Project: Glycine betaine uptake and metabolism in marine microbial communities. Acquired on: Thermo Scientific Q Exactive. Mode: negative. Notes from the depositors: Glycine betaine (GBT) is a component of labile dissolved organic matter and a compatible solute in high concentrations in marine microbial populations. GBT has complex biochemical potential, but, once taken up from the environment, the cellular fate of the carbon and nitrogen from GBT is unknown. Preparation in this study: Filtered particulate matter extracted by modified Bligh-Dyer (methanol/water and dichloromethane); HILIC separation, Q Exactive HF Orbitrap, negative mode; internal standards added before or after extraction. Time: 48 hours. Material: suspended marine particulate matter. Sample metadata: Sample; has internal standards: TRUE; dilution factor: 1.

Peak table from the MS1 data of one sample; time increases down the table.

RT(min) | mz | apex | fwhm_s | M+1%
8.02 | 60.9799 | 1.8e5 | 5 | -
8.02 | 61.0053 | 1.8e5 | 20 | -
8.02 | 84.9895 | 1.1e5 | 5 | -
8.02 | 96.9763 | 9.8e4 | 24 | -
8.03 | 215.1286 | 2.9e5 | 8 | -
8.03 | 132.8992 | 2.5e5 | 27 | -
8.03 | 61.9982 | 1.9e5 | 7 | -
8.03 | 266.0897 | 1.3e5 | 10 | -
8.03 | 96.9589 | 9.8e4 | 15 | -
8.03 | 88.0392 | 9.7e4 | 19 | -
8.05 | 173.8280 | 1.3e5 | 16 | -
8.05 | 87.0189 | 1.1e5 | 8 | -
8.06 | 172.8296 | 4.5e5 | 15 | -
8.06 | 74.0235 | 9.2e4 | 15 | -
8.06 | 146.0238 | 7.7e4 | 8 | -
8.08 | 167.8360 | 7.2e5 | 24 | -
8.08 | 168.8355 | 4.1e5 | 28 | -
8.08 | 174.8283 | 2.5e5 | 9 | -
8.08 | 117.0183 | 8.6e4 | 28 | -
8.09 | 170.8326 | 6.5e5 | 24 | -
8.09 | 164.0346 | 4.0e5 | 21 | -
8.09 | 208.0612 | 2.0e5 | 25 | -
8.09 | 72.0079 | 1.0e5 | 12 | -
8.09 | 329.1533 | 1.0e5 | 6 | -
8.09 | 130.9563 | 9.9e4 | 10 | -
8.11 | 165.0186 | 3.2e5 | 26 | -
8.12 | 170.9961 | 7.2e4 | 9 | -
8.14 | 267.0740 | 2.0e5 | 14 | -
8.14 | 139.0157 | 9.6e4 | 10 | -
8.14 | 100.0029 | 8.6e4 | 23 | -
8.14 | 141.0006 | 7.9e4 | 4 | -
8.15 | 194.9055 | 1.0e5 | 13 | -
8.17 | 60.9568 | 2.5e5 | 20 | -
8.17 | 268.8015 | 1.1e5 | 15 | -
8.19 | 135.8938 | 5.1e5 | 50 | -
8.19 | 92.0242 | 3.8e5 | 4 | -
8.19 | 163.0617 | 1.8e5 | 8 | -
8.19 | 131.0354 | 1.5e5 | 9 | -
8.19 | 133.0510 | 1.4e5 | 7 | -
8.19 | 102.0549 | 1.4e5 | 17 | -
8.19 | 124.0506 | 1.4e5 | 6 | -
8.19 | 99.0189 | 1.1e5 | 37 | -
8.19 | 161.0451 | 8.4e4 | 9 | -
8.19 | 173.0819 | 7.4e4 | 12 | -
8.19 | 137.9396 | 6.9e4 | 14 | -
8.20 | 208.9343 | 5.5e5 | 16 | -
8.20 | 60.8695 | 5.1e5 | 6 | -
8.20 | 210.9314 | 3.0e5 | 16 | -
8.20 | 61.0272 | 2.4e5 | 30 | -
8.20 | 188.0924 | 2.4e5 | 17 | -
8.20 | 128.9982 | 1.4e5 | 12 | -
8.20 | 115.0390 | 9.6e4 | 8 | -
8.20 | 174.8604 | 9.5e4 | 6 | -
8.22 | 155.9103 | 4.1e5 | 21 | -
8.22 | 157.9074 | 3.0e5 | 25 | -
8.22 | 118.0400 | 2.6e5 | 8 | -
8.22 | 151.0253 | 2.5e5 | 24 | -
8.22 | 171.0669 | 2.0e5 | 9 | -
8.22 | 105.0447 | 2.0e5 | 9 | -
8.22 | 286.9124 | 1.7e5 | 20 | -
8.22 | 232.9247 | 1.5e5 | 5 | -
8.22 | 186.0780 | 1.4e5 | 13 | -
8.22 | 169.0975 | 1.4e5 | 11 | -
8.22 | 159.0667 | 1.3e5 | 9 | -
8.23 | 137.8909 | 2.2e5 | 44 | -
8.23 | 330.9193 | 7.8e4 | 7 | -
8.23 | 193.0502 | 7.1e4 | 17 | -
8.25 | 152.8829 | 1.5e5 | 17 | -
8.25 | 210.8422 | 1.3e5 | 8 | -
8.25 | 100.0393 | 8.2e4 | 15 | -
8.26 | 257.9393 | 1.9e5 | 19 | -
8.26 | 72.9919 | 1.0e5 | 5 | -
8.26 | 325.1849 | 9.0e4 | 8 | -
8.26 | 270.7984 | 8.9e4 | 4 | -
8.31 | 346.8916 | 1.0e5 | 41 | -
8.32 | 61.0050 | 1.8e5 | 8 | -
8.32 | 150.8858 | 1.6e5 | 22 | -
8.32 | 146.0240 | 9.5e4 | 7 | -
8.34 | 61.0175 | 3.6e5 | 8 | -
8.36 | 61.0105 | 1.1e5 | 11 | -
8.36 | 174.8604 | 1.0e5 | 16 | -
8.36 | 129.0912 | 1.0e5 | 38 | -
8.37 | 81.0446 | 1.1e5 | 11 | -
8.37 | 159.9047 | 8.3e4 | 19 | -
8.37 | 157.0116 | 6.4e4 | 13 | -
8.39 | 133.0510 | 2.8e5 | 12 | -
8.39 | 131.0353 | 2.5e5 | 5 | -
8.39 | 130.0401 | 2.4e5 | 8 | -
8.39 | 136.0507 | 2.2e5 | 8 | -
8.39 | 171.0669 | 2.0e5 | 6 | -
8.39 | 147.0668 | 2.0e5 | 7 | -
8.39 | 163.0618 | 2.0e5 | 9 | -
8.39 | 157.0513 | 1.9e5 | 9 | -
8.39 | 122.0350 | 1.6e5 | 4 | -
8.39 | 150.0665 | 1.4e5 | 14 | -
8.39 | 110.0348 | 1.3e5 | 14 | -
8.39 | 189.0774 | 1.1e5 | 5 | -
8.39 | 123.0554 | 9.9e4 | 30 | -
8.39 | 74.0235 | 8.4e4 | 43 | -
8.40 | 96.9210 | 2.2e5 | 61 | -
